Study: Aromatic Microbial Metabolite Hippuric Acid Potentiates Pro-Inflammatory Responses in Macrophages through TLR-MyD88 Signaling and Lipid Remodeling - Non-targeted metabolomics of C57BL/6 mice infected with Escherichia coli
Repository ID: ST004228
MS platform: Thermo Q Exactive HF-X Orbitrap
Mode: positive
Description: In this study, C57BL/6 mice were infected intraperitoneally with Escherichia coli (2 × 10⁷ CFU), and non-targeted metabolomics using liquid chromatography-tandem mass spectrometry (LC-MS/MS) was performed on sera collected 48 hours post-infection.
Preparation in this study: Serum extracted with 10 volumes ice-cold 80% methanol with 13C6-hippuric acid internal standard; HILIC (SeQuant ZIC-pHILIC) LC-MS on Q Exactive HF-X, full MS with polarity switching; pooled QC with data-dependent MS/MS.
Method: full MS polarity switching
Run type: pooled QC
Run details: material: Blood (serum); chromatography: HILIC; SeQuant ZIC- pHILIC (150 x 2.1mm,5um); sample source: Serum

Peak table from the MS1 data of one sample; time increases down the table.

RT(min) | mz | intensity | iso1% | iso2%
1.93 | 199.0970 | 3.5e5 | - | -
1.93 | 284.2954 | 3.5e5 | - | -
1.93 | 363.2170 | 3.2e5 | - | -
1.95 | 426.3222 | 6.2e6 | 30 | -
1.95 | 512.3360 | 4.1e6 | 37 | -
1.95 | 355.2637 | 4.0e6 | 28 | -
1.95 | 535.0361 | 3.4e6 | 19 | -
1.95 | 373.2743 | 2.6e6 | - | -
1.95 | 344.2801 | 1.9e6 | - | -
1.95 | 342.2646 | 1.4e6 | - | -
1.95 | 416.3377 | 1.1e6 | - | -
1.95 | 184.1701 | 1.1e6 | - | -
1.95 | 414.3221 | 1.1e6 | - | -
1.95 | 478.3223 | 8.1e5 | - | -
1.95 | 128.1074 | 6.0e5 | - | -
1.95 | 239.1284 | 5.0e5 | - | -
1.95 | 243.1021 | 2.8e5 | - | -
1.97 | 111.0540 | 6.3e6 | - | -
1.97 | 115.0869 | 2.7e6 | - | -
1.97 | 89.0600 | 2.7e6 | - | -
1.97 | 266.1522 | 2.2e6 | - | -
1.97 | 180.0660 | 2.2e6 | - | -
1.97 | 172.0973 | 2.0e6 | - | -
1.97 | 222.0531 | 1.9e6 | - | -
1.97 | 160.0973 | 1.7e6 | - | -
1.97 | 133.0863 | 1.6e6 | - | -
1.97 | 158.0816 | 1.5e6 | - | -
1.97 | 124.0859 | 1.2e6 | - | -
1.97 | 200.1457 | 1.1e6 | - | -
1.97 | 143.0819 | 1.1e6 | - | -
1.97 | 138.0917 | 8.9e5 | - | -
1.97 | 251.1031 | 8.1e5 | - | -
1.97 | 144.0659 | 7.2e5 | - | -
1.97 | 224.0382 | 6.0e5 | - | -
1.97 | 202.1079 | 5.6e5 | - | -
1.97 | 157.0864 | 5.5e5 | - | -
1.97 | 147.0558 | 5.2e5 | - | -
1.97 | 142.0866 | 4.8e5 | - | -
1.97 | 281.0515 | 4.7e5 | - | -
1.97 | 190.0869 | 4.6e5 | - | -
